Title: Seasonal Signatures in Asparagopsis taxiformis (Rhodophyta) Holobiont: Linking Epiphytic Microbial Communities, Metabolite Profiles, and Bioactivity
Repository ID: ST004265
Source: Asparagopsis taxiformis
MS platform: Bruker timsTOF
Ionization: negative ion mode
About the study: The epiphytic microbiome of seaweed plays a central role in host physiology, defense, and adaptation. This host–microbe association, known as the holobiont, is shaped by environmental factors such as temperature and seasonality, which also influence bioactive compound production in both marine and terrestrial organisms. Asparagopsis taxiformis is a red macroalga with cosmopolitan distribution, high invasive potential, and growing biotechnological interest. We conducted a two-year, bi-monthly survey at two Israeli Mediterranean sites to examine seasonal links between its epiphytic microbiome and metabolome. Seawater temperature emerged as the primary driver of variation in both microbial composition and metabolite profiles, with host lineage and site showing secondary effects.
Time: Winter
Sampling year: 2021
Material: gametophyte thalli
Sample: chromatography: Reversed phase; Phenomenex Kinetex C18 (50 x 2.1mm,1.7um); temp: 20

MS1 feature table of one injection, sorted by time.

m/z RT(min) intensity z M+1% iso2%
311.169 10.74 1.2e3 - - -
420.153 10.74 1.2e3 - - -
697.459 10.77 1.8e3 - - -
451.452 10.77 1.5e3 - - -
199.171 10.80 1.9e3 - - -
669.493 10.80 1.8e3 - - -
531.373 10.80 1.6e3 - - -
626.509 10.80 1.4e3 - - -
423.421 10.80 1.2e3 - - -
713.429 10.83 2.1e3 - - -
591.431 10.83 1.8e3 - - -
773.634 10.86 2.0e3 1 71 -
680.452 10.86 1.4e3 - - -
739.476 10.89 2.1e3 - - -
669.604 10.89 2.0e3 - - -
115.077 10.89 1.5e3 - - -
779.518 10.89 1.4e3 - - -
550.386 10.92 2.1e3 - - -
744.628 10.92 2.1e3 - - -
473.282 10.92 1.6e3 - - -
554.363 10.92 1.5e3 - - -
653.537 10.92 1.5e3 - - -
537.351 10.92 1.3e3 - - -
717.573 10.96 2.2e3 - - -
740.641 10.96 2.1e3 - - -
365.219 10.96 1.8e3 - - -
170.845 10.96 1.8e3 - - -
719.711 10.96 1.7e3 - - -
526.313 10.96 1.7e3 - - -
715.423 10.96 1.6e3 - - -
753.549 10.96 1.6e3 - - -
671.296 10.96 1.5e3 - - -
486.274 10.96 1.5e3 - - -
704.970 10.96 1.4e3 - - -
421.281 10.96 1.4e3 - - -
569.283 10.96 1.3e3 - - -
653.360 10.96 1.2e3 - - -
817.592 10.96 1.2e3 - - -
129.056 10.99 2.1e3 - - -
754.656 10.99 2.0e3 - - -
705.202 10.99 1.8e3 - - -
705.508 10.99 1.8e3 - - -
685.481 10.99 1.8e3 - - -
555.310 10.99 1.8e3 - - -
680.478 10.99 1.8e3 - - -
755.427 10.99 1.8e3 - - -
718.901 10.99 1.7e3 - - -
885.552 10.99 1.7e3 - - -
779.569 10.99 1.7e3 - - -
719.809 10.99 1.6e3 - - -
115.040 10.99 1.6e3 - - -
719.138 10.99 1.6e3 - - -
705.140 10.99 1.6e3 - - -
553.313 10.99 1.5e3 - - -
743.658 10.99 1.5e3 - - -
704.752 10.99 1.4e3 - - -
253.094 10.99 1.4e3 - - -
722.302 10.99 1.4e3 - - -
625.398 10.99 1.4e3 - - -
714.430 10.99 1.3e3 - - -
671.351 10.99 1.3e3 - - -
695.446 11.02 2.2e3 - - -
797.554 11.02 2.0e3 - - -
487.269 11.02 1.9e3 - - -
343.268 11.02 1.9e3 - - -
502.419 11.02 1.8e3 - - -
618.282 11.02 1.7e3 - - -
237.099 11.02 1.7e3 - - -
425.186 11.02 1.7e3 - - -
803.578 11.02 1.7e3 - - -
798.557 11.02 1.7e3 - - -
601.356 11.02 1.7e3 - - -
469.288 11.02 1.5e3 - - -
732.594 11.02 1.4e3 - - -
236.106 11.02 1.4e3 - - -
103.004 11.02 1.4e3 - - -
171.139 11.05 2.0e3 - - -
615.363 11.05 1.9e3 - - -
511.260 11.05 1.7e3 - - -
790.536 11.05 1.4e3 - - -
764.578 11.05 1.4e3 - - -
265.148 11.05 1.4e3 - - -
288.779 11.08 2.3e3 - - -
727.628 11.08 2.0e3 - - -
845.472 11.08 1.7e3 - - -
250.145 11.08 1.7e3 - - -
340.324 11.08 1.6e3 - - -
639.520 11.08 1.6e3 - - -
294.180 11.08 1.5e3 - - -
421.149 11.11 2.1e3 - - -
196.843 11.11 1.6e3 - - -
115.921 11.13 2.2e3 - - -
692.265 11.15 1.7e3 - - -
595.456 11.16 1.8e3 - - -
158.939 11.16 1.7e3 - - -
598.542 11.19 2.3e3 - - -
644.550 11.19 1.6e3 - - -
640.292 11.19 1.5e3 - - -
653.499 11.19 1.5e3 - - -
343.021 11.21 1.8e3 - - -
292.892 11.21 1.6e3 - - -
365.267 11.22 1.4e3 - - -
302.988 11.24 2.2e3 - - -
254.987 11.24 1.7e3 - - -
326.270 11.34 1.4e3 - - -
814.576 11.34 1.3e3 - - -
476.277 11.36 2.3e3 - - -
800.562 11.36 2.0e3 - - -
569.300 11.38 2.1e3 - - -
496.282 11.38 1.9e3 - - -
405.037 11.38 1.3e3 - - -
680.319 11.38 1.2e3 - - -
517.291 11.40 1.7e3 - - -
556.302 11.42 1.1e3 - - -
234.921 11.55 2.0e3 - - -
314.893 11.59 1.4e3 - - -
174.954 11.61 2.3e3 - - -
239.912 11.66 2.3e3 - - -
378.852 11.66 2.3e3 - - -
100.968 11.66 2.1e3 - - -
216.854 11.66 1.6e3 - - -
374.860 11.66 1.2e3 - - -
316.890 11.68 1.7e3 - - -
156.944 11.68 1.7e3 - - -
416.815 11.70 2.2e3 - - -
226.831 11.70 1.9e3 - - -
137.892 11.70 1.8e3 - - -
436.821 11.70 1.6e3 - - -
300.875 11.70 1.6e3 - - -
380.848 11.70 1.3e3 - - -
298.879 11.72 2.3e3 - - -
132.900 11.72 2.1e3 - - -
356.849 11.72 1.7e3 - - -
201.893 11.72 1.5e3 - - -
160.935 11.72 1.2e3 - - -
156.955 11.74 1.7e3 - - -
196.869 11.74 1.4e3 - - -
180.927 11.84 2.2e3 - - -
134.973 11.89 2.3e3 - - -
248.895 11.91 1.6e3 - - -
368.837 11.91 1.4e3 - - -
410.823 11.91 1.1e3 - - -
288.889 11.93 1.9e3 - - -
116.973 11.95 2.0e3 - - -
120.949 11.95 1.6e3 - - -
498.821 11.99 1.6e3 - - -
556.798 12.01 1.6e3 - - -
145.971 12.01 1.3e3 - - -
390.832 12.03 2.1e3 - - -
534.817 12.03 1.5e3 - - -
238.870 12.03 1.2e3 - - -
178.903 12.05 2.2e3 - - -
192.912 12.05 1.8e3 - - -
240.871 12.05 1.8e3 - - -
381.875 12.05 1.6e3 - - -
350.840 12.07 2.0e3 - - -
540.822 12.10 2.1e3 - - -
668.768 12.10 1.3e3 - - -
587.800 12.12 2.3e3 - - -
474.849 12.12 2.0e3 - - -
652.791 12.12 1.8e3 - - -
758.754 12.12 1.6e3 - - -
162.894 12.12 1.5e3 - - -
690.760 12.12 1.2e3 - - -
738.759 12.13 2.1e3 - - -
456.804 12.13 1.8e3 - - -
428.855 12.13 1.6e3 - - -
184.968 12.13 1.6e3 - - -
425.849 12.13 1.5e3 - - -
331.895 12.13 1.4e3 - - -
520.827 12.13 1.0e3 - - -
166.958 12.15 2.1e3 - - -
746.745 12.15 1.7e3 - - -
648.771 12.15 1.4e3 - - -
852.716 12.15 1.1e3 - - -
840.700 12.17 2.0e3 - - -
646.787 12.17 1.7e3 - - -
726.749 12.17 1.6e3 - - -
428.838 12.17 1.5e3 - - -
732.756 12.17 1.4e3 - - -
351.892 12.17 1.3e3 - - -
673.768 12.19 2.3e3 - - -
482.872 12.19 2.2e3 - - -
142.996 12.19 1.7e3 - - -
401.371 12.19 1.6e3 - - -
588.797 12.19 1.6e3 - - -
567.803 12.19 1.5e3 - - -
470.843 12.20 1.4e3 - - -
662.769 12.20 1.4e3 - - -
714.755 12.20 1.2e3 - - -
204.971 12.22 1.9e3 - - -
771.744 12.22 1.9e3 - - -
693.764 12.22 1.8e3 - - -
694.761 12.22 1.7e3 - - -
661.774 12.22 1.5e3 - - -
791.741 12.22 1.4e3 - - -
364.877 12.24 2.0e3 - - -
641.779 12.24 1.9e3 - - -
395.851 12.24 1.8e3 - - -
734.736 12.24 1.7e3 - - -
626.790 12.24 1.4e3 - - -
679.772 12.24 1.4e3 - - -
608.793 12.26 1.3e3 - - -
449.844 12.29 2.1e3 - - -
328.890 12.31 1.4e3 - - -
246.943 12.33 2.3e3 - - -
376.867 12.33 1.8e3 - - -
160.950 12.33 1.7e3 - - -
385.872 12.33 1.5e3 - - -
555.810 12.34 1.6e3 - - -
384.856 12.34 1.3e3 - - -
564.792 12.36 2.3e3 - - -
393.859 12.36 1.3e3 - - -
670.757 12.38 2.3e3 - - -
402.869 12.38 1.7e3 - - -
348.890 12.38 1.6e3 - - -
323.884 12.38 1.4e3 - - -
178.963 12.41 1.8e3 - - -
446.841 12.41 1.6e3 - - -
429.848 12.41 1.3e3 - - -
638.773 12.43 1.4e3 - - -
328.883 12.43 1.2e3 - - -
476.837 12.45 2.0e3 - - -
388.839 12.48 1.7e3 - - -
304.901 12.50 1.9e3 - - -
198.937 12.50 1.6e3 - - -
246.898 12.50 1.2e3 - - -
396.862 12.51 2.1e3 - - -
492.812 12.51 1.2e3 - - -
500.816 12.51 1.1e3 - - -
452.818 12.53 1.4e3 - - -
192.912 12.53 1.3e3 - - -
410.862 12.55 1.4e3 - - -
138.911 12.58 1.6e3 - - -
364.871 12.60 1.2e3 - - -
472.818 12.67 1.2e3 - - -
158.944 12.75 2.2e3 - - -
222.916 12.79 1.4e3 - - -
420.827 12.82 1.4e3 - - -
300.885 12.84 1.9e3 - - -
340.859 12.86 1.4e3 - - -
198.918 12.91 1.8e3 - - -
172.958 12.93 1.5e3 - - -
220.900 12.96 1.8e3 - - -
201.026 13.10 1.3e3 - - -
420.824 13.17 1.4e3 - - -
318.878 13.17 1.1e3 - - -
217.004 13.32 2.1e3 - - -
142.996 13.39 1.6e3 - - -
198.937 13.41 1.5e3 - - -
436.844 13.54 1.8e3 - - -
270.943 13.56 2.2e3 - - -
417.857 13.58 1.4e3 - - -
500.815 13.58 1.4e3 - - -
347.887 13.60 2.0e3 - - -
364.874 13.60 1.4e3 - - -
344.878 13.61 1.4e3 - - -
304.901 13.61 1.4e3 - - -
367.883 13.63 1.6e3 - - -
246.943 13.65 1.4e3 - - -
310.935 13.69 1.9e3 - - -
407.017 13.71 2.2e3 - - -
341.045 13.73 1.7e3 - - -
578.954 13.73 1.6e3 - - -
321.081 13.73 1.5e3 - - -
184.968 13.75 1.5e3 - - -
204.971 13.79 1.6e3 - - -
612.798 13.81 1.7e3 - - -
416.900 13.81 1.7e3 - - -
288.888 13.84 2.1e3 - - -
376.907 13.84 2.0e3 - - -
458.828 13.84 1.5e3 - - -
178.903 13.86 2.3e3 - - -
350.840 13.86 1.5e3 - - -
166.958 13.88 2.3e3 - - -
434.848 13.88 2.0e3 - - -
500.816 13.88 1.4e3 - - -
546.826 13.88 1.4e3 - - -
284.868 13.93 1.5e3 - - -
156.921 13.99 1.4e3 - - -
171.139 14.00 2.3e3 - - -
392.856 14.02 1.7e3 - - -
309.174 14.02 1.6e3 - - -
319.232 14.12 1.6e3 - - -
119.947 14.19 1.6e3 - - -
172.843 14.23 1.2e3 - - -
405.156 14.24 1.1e3 - - -
367.164 14.26 1.4e3 - - -
535.212 14.30 1.1e3 - - -
443.142 14.33 1.8e3 - - -
307.196 14.36 1.7e3 - - -
719.318 14.36 1.5e3 - - -
116.962 14.38 1.9e3 - - -
701.594 14.40 2.1e3 - - -
534.409 14.40 2.1e3 - - -
419.152 14.40 2.0e3 - - -
100.934 14.40 2.0e3 - - -
221.067 14.40 1.8e3 - - -
343.268 14.42 1.7e3 - - -
116.973 14.42 1.6e3 - - -
312.291 14.43 2.2e3 - - -
617.483 14.43 1.8e3 - - -
534.354 14.43 1.5e3 - - -
520.394 14.43 1.4e3 - - -
641.573 14.45 2.0e3 - - -
327.180 14.45 1.7e3 - - -
449.294 14.47 1.6e3 - - -
489.269 14.47 1.6e3 - - -
642.576 14.47 1.5e3 - - -
700.325 14.48 1.4e3 - - -
213.186 14.50 1.9e3 - - -
475.386 14.50 1.4e3 - - -
469.239 14.52 1.9e3 - - -
468.289 14.55 1.8e3 - - -
813.573 14.57 1.9e3 1 54 -
465.225 14.57 1.8e3 - - -
679.549 14.57 1.6e3 - - -
690.284 14.57 1.5e3 - - -
261.060 14.59 1.7e3 - - -
116.962 14.59 1.3e3 - - -
156.955 14.60 2.0e3 - - -
240.079 14.62 1.4e3 - - -
248.896 14.80 1.4e3 - - -
